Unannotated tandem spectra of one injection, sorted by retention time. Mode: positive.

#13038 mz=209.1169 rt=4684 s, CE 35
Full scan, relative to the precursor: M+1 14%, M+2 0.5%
> 121.0650, 11
> 149.0809, 13
> 167.9452, 360
> 177.0284, 69
> 178.1487, 11
> 180.9940, 102
> 194.0111, 999

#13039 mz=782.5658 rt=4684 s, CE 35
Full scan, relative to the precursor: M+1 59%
> 277.2110, 397
> 321.0872, 249
> 323.1007, 433
> 403.3713, 208
> 424.9117, 231
> 479.3066, 284
> 503.4131, 391
> 518.9100, 437
> 520.2595, 261
> 521.4908, 610
> 542.7872, 225
> 581.4409, 345
> 587.2775, 179
> 651.3915, 999
> 661.4899, 408
> 665.3198, 199
> 695.7177, 292
> 713.8392, 286
> 719.1801, 207
> 737.3403, 233
> 747.5240, 400
> 765.2277, 735

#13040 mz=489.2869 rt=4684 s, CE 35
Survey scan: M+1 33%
> 146.9888, 64
> 215.1595, 172
> 217.1791, 18
> 221.1198, 38
> 233.2076, 217
> 235.1833, 19
> 251.2021, 139
> 252.1558, 17
> 269.0385, 32
> 271.1457, 19
> 289.3206, 122
> 302.9926, 26
> 307.2029, 130
> 325.2968, 999
> 327.1476, 18
> 341.0817, 31
> 357.1884, 24
> 383.2632, 16
> 387.3155, 24
> 418.3222, 16
> 453.4629, 25
> 471.1642, 366

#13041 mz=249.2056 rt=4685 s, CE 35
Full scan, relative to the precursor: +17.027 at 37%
> 96.9581, 22
> 114.8866, 76
> 123.0946, 39
> 142.9450, 27
> 152.1851, 21
> 164.8317, 22
> 173.0558, 365
> 175.0638, 132
> 177.0532, 61
> 187.0365, 30
> 192.1121, 26
> 200.8728, 34
> 203.1067, 136
> 207.0742, 58
> 213.1065, 30
> 219.2028, 82
> 221.1119, 185
> 231.2713, 255
> 234.0892, 82
> 235.1787, 48
> 236.0083, 82
> 236.9842, 999

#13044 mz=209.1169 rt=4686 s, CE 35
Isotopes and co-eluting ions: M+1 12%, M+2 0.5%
> 120.9288, 12
> 149.0703, 12
> 167.9886, 370
> 177.0494, 61
> 178.1491, 14
> 181.0172, 105
> 193.9962, 999

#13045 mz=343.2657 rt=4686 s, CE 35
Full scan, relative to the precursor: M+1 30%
> 109.0786, 10
> 123.0836, 11
> 307.3257, 45
> 325.2859, 999

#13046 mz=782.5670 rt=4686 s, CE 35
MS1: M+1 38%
> 327.2757, 316
> 351.3369, 440
> 367.1367, 415
> 383.2488, 343
> 405.1786, 418
> 413.1937, 458
> 431.0765, 454
> 465.2160, 376
> 479.2291, 335
> 503.4601, 981
> 551.3102, 630
> 557.3655, 355
> 571.4296, 357
> 609.4322, 804
> 612.3438, 394
> 653.1509, 999
> 671.6606, 402
> 693.4449, 741
> 701.7867, 338
> 738.4231, 834
> 753.0193, 297
> 765.2734, 652

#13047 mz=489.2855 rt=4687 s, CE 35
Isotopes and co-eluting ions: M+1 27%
> 145.1684, 20
> 147.0018, 72
> 215.2151, 70
> 221.0213, 71
> 233.1872, 79
> 235.1550, 25
> 249.2221, 13
> 251.2516, 97
> 269.1961, 47
> 271.2373, 14
> 281.0228, 25
> 289.2924, 83
> 291.1884, 15
> 297.1312, 29
> 307.2981, 113
> 325.1765, 999
> 327.1226, 38
> 357.3794, 21
> 401.1358, 30
> 415.5123, 29
> 471.3969, 210
> 472.5617, 18

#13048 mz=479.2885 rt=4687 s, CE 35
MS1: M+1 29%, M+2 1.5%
> 337.2754, 274
> 339.3105, 999
> 421.3138, 12
> 463.2634, 105

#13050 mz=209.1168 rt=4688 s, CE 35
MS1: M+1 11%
> 121.0543, 13
> 149.1048, 13
> 168.0129, 349
> 177.1040, 66
> 178.1030, 15
> 181.0581, 100
> 194.0401, 999

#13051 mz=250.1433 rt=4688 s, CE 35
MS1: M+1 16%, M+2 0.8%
> 120.9142, 180
> 136.0782, 514
> 162.0300, 230
> 162.8968, 139
> 166.9637, 310
> 172.9580, 444
> 174.0023, 403
> 178.1016, 210
> 179.8047, 445
> 205.2411, 299
> 206.1618, 409
> 209.1740, 763
> 218.1478, 354
> 219.1731, 265
> 220.0720, 269
> 221.0855, 196
> 222.1785, 999
> 232.2404, 661
> 233.9572, 231
> 235.2289, 216
> 239.1245, 200
> 242.7757, 452

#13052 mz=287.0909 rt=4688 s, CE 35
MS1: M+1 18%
> 200.9849, 26
> 202.9451, 999
> 215.0653, 12

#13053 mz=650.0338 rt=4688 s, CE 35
> 268.9259, 293
> 271.2352, 563
> 379.4513, 132
> 381.0231, 215
> 485.4017, 132
> 501.6120, 125
> 535.1975, 258
> 546.2485, 125
> 549.5831, 197
> 561.7449, 170
> 575.2752, 138
> 585.2714, 160
> 589.2979, 208
> 590.4043, 143
> 595.2457, 284
> 603.5294, 230
> 606.2110, 214
> 613.4080, 213
> 616.1133, 167
> 631.2820, 999
> 632.2426, 790
> 641.3293, 178

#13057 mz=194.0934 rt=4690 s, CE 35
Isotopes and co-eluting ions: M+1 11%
> 101.9800, 42
> 115.9755, 123
> 118.9836, 29
> 129.9597, 77
> 130.9597, 82
> 132.1281, 71
> 133.0539, 410
> 134.0562, 162
> 144.0140, 156
> 144.9303, 11
> 147.0171, 331
> 151.0626, 41
> 157.9929, 12
> 160.9900, 261
> 162.0421, 310
> 163.0272, 922
> 164.9971, 697
> 174.9735, 28
> 177.1450, 66
> 179.0021, 999

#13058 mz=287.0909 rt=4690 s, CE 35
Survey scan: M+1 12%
> 201.0122, 26
> 201.9689, 40
> 203.0136, 999
> 214.9538, 13

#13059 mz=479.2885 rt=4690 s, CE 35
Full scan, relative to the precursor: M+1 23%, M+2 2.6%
> 309.2407, 11
> 337.3295, 315
> 339.3843, 999
> 463.1970, 92

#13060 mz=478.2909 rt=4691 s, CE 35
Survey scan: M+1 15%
> 256.2909, 10
> 306.2468, 19
> 337.2152, 999
> 440.5088, 13
> 460.3321, 126
> 461.4992, 17

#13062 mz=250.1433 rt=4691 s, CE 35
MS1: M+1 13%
> 108.0466, 148
> 114.9905, 123
> 115.8765, 184
> 122.1275, 165
> 123.8296, 152
> 151.9384, 234
> 160.0723, 409
> 162.0273, 218
> 173.0571, 478
> 173.9092, 502
> 175.1656, 114
> 180.1145, 511
> 204.0703, 999
> 208.1690, 716
> 214.0048, 363
> 220.1897, 590
> 222.0542, 433
> 232.0277, 835
> 233.0315, 381
> 235.1200, 251
> 237.9509, 399
> 241.1499, 432

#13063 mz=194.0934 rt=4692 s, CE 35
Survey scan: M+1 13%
> 101.9296, 35
> 116.0809, 116
> 119.0100, 36
> 129.9317, 76
> 131.0300, 72
> 132.0261, 55
> 133.0056, 405
> 133.9901, 156
> 136.9287, 10
> 143.0012, 11
> 143.9909, 142
> 147.0780, 300
> 151.0937, 44
> 158.0522, 16
> 160.9682, 286
> 162.1243, 351
> 163.0441, 941
> 164.9921, 680
> 175.1550, 31
> 176.1262, 11
> 177.1459, 71
> 179.0416, 999

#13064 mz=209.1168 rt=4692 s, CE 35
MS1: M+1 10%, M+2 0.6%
> 121.0359, 19
> 122.0326, 37
> 147.0157, 11
> 149.0072, 16
> 150.1229, 39
> 163.1414, 34
> 168.0068, 434
> 168.9953, 999
> 177.1488, 50
> 178.0845, 184
> 179.0835, 67
> 180.1192, 25
> 181.1091, 188
> 182.0496, 393
> 194.2383, 157
> 195.1113, 995

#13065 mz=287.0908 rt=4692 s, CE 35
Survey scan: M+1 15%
> 201.0052, 30
> 202.2401, 73
> 202.9557, 999
> 215.0433, 16

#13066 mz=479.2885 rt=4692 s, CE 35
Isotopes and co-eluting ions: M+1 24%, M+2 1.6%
> 337.2449, 263
> 338.3947, 223
> 339.3273, 999
> 463.1029, 85

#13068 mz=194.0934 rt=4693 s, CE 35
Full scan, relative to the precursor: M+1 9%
> 102.0318, 38
> 115.9898, 115
> 119.0856, 33
> 129.8503, 94
> 131.0299, 76
> 133.0214, 407
> 133.9688, 187
> 143.9554, 145
> 146.9806, 366
> 151.0556, 38
> 158.0714, 17
> 161.0024, 256
> 162.1562, 357
> 162.9829, 999
> 164.9504, 690
> 175.1121, 36
> 177.1416, 49
> 178.9507, 987

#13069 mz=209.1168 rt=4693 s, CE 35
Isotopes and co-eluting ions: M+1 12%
> 120.9740, 23
> 121.9989, 24
> 146.0336, 12
> 148.0473, 11
> 149.0166, 12
> 150.0275, 58
> 152.0694, 17
> 162.0880, 12
> 163.0330, 26
> 167.9720, 450
> 168.9899, 999
> 177.0642, 28
> 178.0776, 167
> 179.1205, 61
> 180.2290, 34
> 181.1630, 161
> 181.9925, 466
> 194.1153, 111
> 194.9951, 776

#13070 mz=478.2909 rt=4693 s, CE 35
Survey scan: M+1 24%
> 284.1533, 21
> 288.2123, 11
> 337.2661, 999
> 446.3486, 13
> 460.4776, 61

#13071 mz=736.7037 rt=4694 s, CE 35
> 271.1526, 460
> 301.0826, 509
> 304.1358, 176
> 374.0729, 240
> 397.4160, 295
> 452.7441, 502
> 477.4000, 262
> 483.0275, 611
> 487.9435, 229
> 488.9599, 369
> 491.1256, 493
> 492.1998, 282
> 519.3753, 332
> 526.3875, 188
> 605.1746, 220
> 616.1322, 217
> 635.2112, 260
> 655.8712, 229
> 676.4687, 240
> 700.3335, 250
> 718.4863, 999
> 719.3635, 715

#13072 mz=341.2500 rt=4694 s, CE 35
> 121.0662, 28
> 135.0389, 40
> 147.0567, 23
> 148.9329, 66
> 161.0408, 17
> 172.9956, 14
> 177.0910, 16
> 187.0977, 14
> 189.1329, 19
> 197.0205, 16
> 217.1772, 22
> 231.0756, 15
> 243.2244, 59
> 245.0909, 36
> 247.2075, 39
> 281.1666, 18
> 283.1745, 20
> 285.3173, 17
> 299.2632, 23
> 305.2375, 39
> 313.3323, 24
> 323.2857, 999

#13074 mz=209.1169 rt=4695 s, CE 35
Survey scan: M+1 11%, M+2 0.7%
> 120.9757, 12
> 150.0452, 14
> 168.0824, 228
> 169.1095, 315
> 177.0052, 22
> 178.0316, 89
> 179.1615, 21
> 181.0539, 83
> 182.0353, 110
> 194.1252, 160
> 195.0733, 999

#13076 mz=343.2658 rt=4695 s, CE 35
> 247.0757, 18
> 296.9177, 12
> 307.2361, 43
> 314.3804, 68
> 315.3710, 31
> 325.1924, 999

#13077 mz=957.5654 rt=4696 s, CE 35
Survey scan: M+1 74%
> 337.2993, 999
> 479.2261, 719
> 500.0586, 65
> 510.2816, 50
> 511.4239, 63
> 581.8018, 36
> 613.2938, 89
> 705.6490, 99
> 741.2822, 59
> 795.5946, 133
> 823.0297, 224
> 825.4739, 112
> 895.0561, 78
> 938.7561, 37

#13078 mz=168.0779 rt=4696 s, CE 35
> 152.9673, 999

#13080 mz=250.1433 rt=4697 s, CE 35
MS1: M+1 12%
> 117.0516, 171
> 119.0863, 42
> 123.0719, 271
> 137.1755, 42
> 145.8824, 91
> 147.0408, 167
> 148.9530, 64
> 163.1625, 118
> 169.0855, 32
> 175.0026, 159
> 179.0965, 38
> 180.9485, 73
> 191.1024, 139
> 195.1503, 168
> 201.0512, 36
> 205.0410, 215
> 207.1397, 43
> 223.1183, 282
> 229.2323, 81
> 233.0725, 999
> 236.1071, 42
> 244.2154, 93

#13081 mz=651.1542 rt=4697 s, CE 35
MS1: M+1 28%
> 271.1598, 999
> 313.2288, 10
> 403.1324, 26
> 433.0226, 47
> 475.1341, 33
> 501.1580, 17
> 519.0908, 589
> 565.2150, 51
> 633.2032, 12

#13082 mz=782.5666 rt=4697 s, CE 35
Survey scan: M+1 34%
> 249.2298, 276
> 346.2626, 266
> 385.3528, 380
> 421.2764, 318
> 425.4800, 319
> 476.0346, 348
> 502.3618, 616
> 515.2299, 191
> 520.3783, 999
> 527.6725, 204
> 533.1147, 276
> 549.9780, 285
> 613.8817, 244
> 620.3295, 466
> 631.3813, 307
> 633.8509, 277
> 638.7565, 458
> 648.5966, 311
> 658.2800, 247
> 692.1320, 784
> 699.9950, 235
> 715.7667, 520

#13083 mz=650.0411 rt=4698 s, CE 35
> 181.1333, 117
> 223.0750, 110
> 270.8135, 171
> 272.2675, 223
> 390.3599, 130
> 399.3529, 120
> 457.3883, 100
> 475.3013, 194
> 487.3032, 178
> 501.2911, 98
> 549.3188, 194
> 575.4413, 134
> 589.0309, 118
> 590.7333, 192
> 591.7090, 171
> 593.4836, 249
> 604.0692, 138
> 605.5379, 194
> 613.5162, 130
> 617.9873, 138
> 631.2324, 999
> 631.9750, 359

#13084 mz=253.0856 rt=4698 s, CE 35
> 95.0069, 14
> 102.9086, 21
> 128.9759, 112
> 137.0502, 25
> 146.9664, 19
> 151.0590, 999
> 152.0265, 33
> 154.8758, 19
> 167.0280, 65
> 174.9621, 21
> 176.9351, 16
> 178.9891, 17
> 185.1319, 30
> 195.1383, 17
> 197.1331, 54
> 207.0094, 36
> 217.1368, 25
> 224.1688, 15
> 225.1800, 91
> 235.1595, 166
> 238.0468, 217
> 239.0410, 24

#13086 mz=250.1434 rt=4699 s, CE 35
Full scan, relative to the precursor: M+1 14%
> 121.0441, 137
> 123.1655, 205
> 125.0530, 55
> 133.1167, 93
> 136.9049, 52
> 149.1688, 117
> 151.1584, 60
> 152.9866, 144
> 154.9216, 57
> 163.0822, 76
> 174.9650, 232
> 176.9353, 70
> 191.0542, 57
> 192.9969, 136
> 205.1403, 305
> 209.1473, 346
> 209.8562, 57
> 215.1072, 201
> 222.8297, 300
> 233.1308, 999
> 234.0035, 63
> 236.2879, 144

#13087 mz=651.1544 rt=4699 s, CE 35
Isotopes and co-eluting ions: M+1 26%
> 271.0138, 999
> 313.2436, 10
> 403.1469, 15
> 433.0838, 48
> 475.1103, 43
> 501.0801, 13
> 519.0970, 595
> 565.0941, 64
> 633.1393, 23

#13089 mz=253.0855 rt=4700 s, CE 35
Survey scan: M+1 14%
> 102.9866, 23
> 108.9003, 22
> 123.1169, 21
> 128.9342, 114
> 147.0776, 24
> 150.9727, 999
> 167.0898, 42
> 168.9292, 16
> 176.8503, 15
> 179.1503, 50
> 181.9266, 24
> 182.8966, 17
> 185.1360, 32
> 192.9218, 34
> 195.0491, 36
> 197.1450, 89
> 207.0783, 29
> 211.0769, 39
> 217.2261, 26
> 225.0619, 159
> 235.1423, 185
> 238.0850, 163

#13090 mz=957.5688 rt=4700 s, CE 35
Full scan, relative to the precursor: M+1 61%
> 337.3696, 641
> 341.1262, 47
> 399.2123, 40
> 427.3453, 51
> 473.4304, 31
> 479.1871, 999
> 491.3390, 54
> 567.6069, 41
> 583.6309, 47
> 633.4188, 50
> 652.3732, 188
> 653.1467, 31
> 690.2230, 76
> 751.4125, 121
> 795.2862, 308
> 825.2393, 123
> 853.5694, 60
> 896.4403, 89
> 914.5402, 51
> 939.2979, 86

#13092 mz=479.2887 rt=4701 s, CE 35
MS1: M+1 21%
> 337.2786, 999
> 338.2265, 12
> 461.1529, 37

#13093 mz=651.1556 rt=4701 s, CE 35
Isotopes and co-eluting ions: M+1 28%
> 271.0687, 999
> 313.1630, 11
> 403.2064, 15
> 433.1100, 46
> 475.1539, 32
> 501.0948, 18
> 519.0665, 616
> 565.1364, 45
> 633.2444, 15

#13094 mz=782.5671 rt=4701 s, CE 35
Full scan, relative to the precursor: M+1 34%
> 239.2734, 267
> 241.1402, 430
> 376.4445, 169
> 379.4667, 432
> 474.5742, 224
> 498.1082, 268
> 502.1525, 506
> 505.9840, 306
> 520.4141, 561
> 531.8752, 443
> 532.6074, 559
> 535.3902, 354
> 550.3165, 256
> 557.9680, 335
> 584.2328, 293
> 640.3702, 196
> 679.4528, 350
> 696.7415, 224
> 723.5046, 245
> 743.6035, 403
> 751.5850, 202
> 764.1430, 999

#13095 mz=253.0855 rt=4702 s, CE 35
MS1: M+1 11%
> 103.0517, 54
> 123.0110, 75
> 129.0376, 199
> 133.0939, 38
> 141.0740, 36
> 150.9488, 999
> 152.0001, 42
> 166.9481, 62
> 169.1274, 41
> 174.9375, 31
> 177.0121, 40
> 178.9437, 50
> 195.2177, 36
> 197.1612, 103
> 207.2515, 48
> 210.1896, 28
> 217.1161, 43
> 223.1750, 47
> 225.0642, 195
> 235.0086, 350
> 238.0513, 206
> 239.0237, 32

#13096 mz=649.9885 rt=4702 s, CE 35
> 249.0909, 238
> 269.3041, 204
> 271.1015, 999
> 283.1674, 174
> 301.8259, 213
> 325.0140, 168
> 337.2628, 187
> 359.1354, 158
> 427.2606, 174
> 432.1129, 148
> 475.2567, 228
> 503.3948, 366
> 516.8904, 269
> 553.4388, 154
> 569.3571, 347
> 572.5121, 181
> 589.4406, 377
> 590.6351, 151
> 593.1260, 148
> 605.3779, 212
> 619.2866, 571
> 631.2606, 961

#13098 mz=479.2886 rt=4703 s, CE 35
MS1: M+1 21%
> 337.2153, 999
> 461.3454, 37

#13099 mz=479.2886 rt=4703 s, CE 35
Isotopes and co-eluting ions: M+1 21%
> 337.4596, 178
> 338.3104, 999
> 462.2419, 42

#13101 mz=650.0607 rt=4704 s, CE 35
> 270.8330, 325
> 271.9900, 203
> 273.8558, 138
> 283.9687, 133
> 361.2711, 135
> 376.7052, 137
> 442.2922, 115
> 444.1238, 153
> 455.3948, 227
> 459.0048, 162
> 471.5187, 181
> 475.2160, 131
> 501.2923, 102
> 517.1705, 173
> 531.3204, 103
> 548.7001, 364
> 566.9958, 196
> 591.2783, 306
> 592.3556, 122
> 605.3285, 150
> 631.3838, 999
> 632.4033, 476

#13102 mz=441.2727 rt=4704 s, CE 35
> 197.0537, 11
> 209.2675, 15
> 251.3123, 54
> 253.1172, 23
> 283.2881, 20
> 299.2034, 559
> 309.0727, 23
> 315.3815, 20
> 337.1101, 12
> 339.1080, 28
> 340.7852, 11
> 350.1226, 12
> 353.1310, 34
> 354.6726, 15
> 367.7266, 43
> 379.2865, 70
> 381.2488, 14
> 394.6805, 17
> 402.8428, 19
> 405.2998, 20
> 423.2224, 999
> 431.9024, 36

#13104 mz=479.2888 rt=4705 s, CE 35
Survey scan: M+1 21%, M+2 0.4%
> 337.2726, 999
> 461.3492, 32

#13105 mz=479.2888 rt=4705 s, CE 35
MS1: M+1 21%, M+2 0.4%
> 337.2734, 107
> 338.2807, 999
> 462.3258, 43

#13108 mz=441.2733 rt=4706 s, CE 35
> 239.1101, 10
> 255.1516, 20
> 271.0371, 17
> 295.0853, 14
> 299.2590, 898
> 311.0599, 12
> 315.3436, 18
> 325.1393, 20
> 327.3737, 15
> 340.2806, 16
> 367.9576, 19
> 369.3451, 23
> 381.4053, 67
> 383.2299, 13
> 395.2422, 53
> 398.9152, 18
> 423.2775, 999
> 432.3427, 16

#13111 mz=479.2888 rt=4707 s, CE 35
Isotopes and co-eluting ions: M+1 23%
> 337.2242, 120
> 338.3770, 999
> 462.2390, 46

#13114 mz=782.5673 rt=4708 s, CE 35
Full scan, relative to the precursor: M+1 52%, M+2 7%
> 269.0146, 287
> 271.0372, 489
> 353.0298, 439
> 371.4543, 561
> 402.3792, 283
> 403.0533, 349
> 502.9297, 447
> 518.8700, 270
> 521.3541, 305
> 534.8663, 460
> 537.3953, 322
> 551.3182, 311
> 621.0093, 999
> 633.0069, 330
> 651.4532, 698
> 653.3113, 647
> 713.1560, 275
> 721.1465, 381
> 723.6496, 344
> 725.5538, 258
> 746.8249, 262
> 765.4843, 781

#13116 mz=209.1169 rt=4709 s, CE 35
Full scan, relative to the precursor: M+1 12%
> 121.0396, 12
> 149.1600, 11
> 168.0043, 387
> 177.0493, 76
> 178.0341, 20
> 181.0323, 110
> 194.0227, 999

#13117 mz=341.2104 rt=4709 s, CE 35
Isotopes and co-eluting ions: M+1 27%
> 124.9905, 33
> 149.0598, 724
> 151.0163, 32
> 175.1237, 46
> 177.0414, 139
> 191.0550, 200
> 201.1653, 27
> 203.1893, 27
> 205.0943, 26
> 215.1721, 32
> 217.0883, 127
> 233.2222, 33
> 241.1830, 47
> 243.1568, 772
> 253.0756, 25
> 257.0963, 44
> 259.1865, 30
> 267.2019, 61
> 281.2331, 58
> 283.2126, 38
> 285.1229, 112
> 323.1709, 999

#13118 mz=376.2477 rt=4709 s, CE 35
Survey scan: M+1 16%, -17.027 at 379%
> 151.1384, 118
> 186.9823, 95
> 211.8749, 91
> 231.8031, 72
> 237.2409, 100
> 239.9531, 81
> 255.0812, 356
> 256.2598, 96
> 268.8811, 131
> 281.1041, 204
> 296.0786, 140
> 312.3533, 121
> 313.3613, 520
> 320.2317, 231
> 327.2311, 267
> 330.2971, 115
> 347.3051, 313
> 348.2054, 125
> 358.4263, 999
> 359.3466, 245
> 361.2749, 332
> 367.9927, 81

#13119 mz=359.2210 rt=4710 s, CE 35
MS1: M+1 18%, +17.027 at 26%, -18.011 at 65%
> 106.0427, 36
> 163.0172, 11
> 166.9316, 11
> 177.0846, 15
> 178.2306, 15
> 246.0311, 11
> 254.2862, 21
> 260.1784, 52
> 281.2801, 11
> 282.9277, 16
> 286.2877, 15
> 297.3500, 53
> 298.2411, 15
> 301.2509, 12
> 304.2856, 33
> 306.9859, 12
> 315.3597, 43
> 324.3397, 69
> 330.2896, 18
> 341.4070, 999
> 342.3650, 361
> 345.2097, 13

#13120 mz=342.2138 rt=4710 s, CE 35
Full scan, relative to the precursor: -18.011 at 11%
> 125.0249, 26
> 148.9826, 361
> 150.0938, 248
> 177.1049, 71
> 177.9936, 61
> 191.0705, 87
> 192.1447, 101
> 203.1022, 22
> 205.1855, 22
> 217.1210, 45
> 218.1228, 60
> 242.1570, 37
> 243.1739, 318
> 244.2283, 435
> 258.1653, 30
> 268.2450, 44
> 281.2711, 22
> 282.2627, 35
> 285.0631, 36
> 286.1326, 88
> 323.2723, 290
> 324.2408, 999

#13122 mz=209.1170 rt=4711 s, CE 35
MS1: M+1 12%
> 121.0449, 11
> 149.1240, 12
> 167.1549, 11
> 168.0222, 357
> 177.0186, 71
> 178.0967, 17
> 181.0393, 109
> 194.0211, 999

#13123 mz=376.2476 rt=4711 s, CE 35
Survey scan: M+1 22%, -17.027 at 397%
> 137.1225, 132
> 141.1614, 154
> 153.0116, 253
> 197.0848, 324
> 261.9793, 135
> 269.1243, 315
> 288.2955, 188
> 297.2316, 214
> 299.0222, 361
> 307.1226, 168
> 312.3406, 611
> 313.7130, 999
> 316.2308, 165
> 317.0948, 161
> 319.2088, 269
> 332.1514, 177
> 333.3572, 363
> 339.9581, 440
> 344.1268, 186
> 346.3792, 233
> 357.2842, 439
> 372.0629, 194

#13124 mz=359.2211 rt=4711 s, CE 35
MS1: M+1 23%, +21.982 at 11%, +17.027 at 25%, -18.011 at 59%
> 105.8612, 28
> 107.8679, 14
> 115.8885, 10
> 149.0716, 11
> 149.9237, 15
> 177.1005, 27
> 243.0297, 15
> 258.1554, 12
> 260.1461, 63
> 278.0052, 12
> 298.3649, 25
> 303.2167, 11
> 304.1150, 53
> 312.3672, 12
> 313.2405, 10
> 314.2129, 24
> 324.1838, 50
> 333.0408, 11
> 341.3597, 999
> 342.3089, 420
> 343.0512, 23

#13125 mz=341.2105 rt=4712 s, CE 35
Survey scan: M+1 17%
> 149.0543, 365
> 150.0956, 218
> 175.0300, 45
> 177.0835, 84
> 178.0314, 54
> 191.0533, 95
> 192.0985, 93
> 202.0145, 26
> 217.0732, 53
> 218.1460, 64
> 242.1494, 43
> 243.1564, 486
> 244.0937, 566
> 267.0312, 32
> 268.1702, 41
> 282.2249, 47
> 285.2462, 49
> 286.2519, 54
> 306.1446, 26
> 314.3655, 192
> 323.1952, 395
> 324.1946, 999

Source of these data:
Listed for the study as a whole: Petroselinum crispum, blank sample
Instrument: LTQ-FT (Thermo Fisher Scientific)
This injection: treatment: greenhouse grown, 15N labeled; cultivar: Paramount; tissue: shoot; organism: Petroselinum crispum
Project: LC-MS analysis of parsley
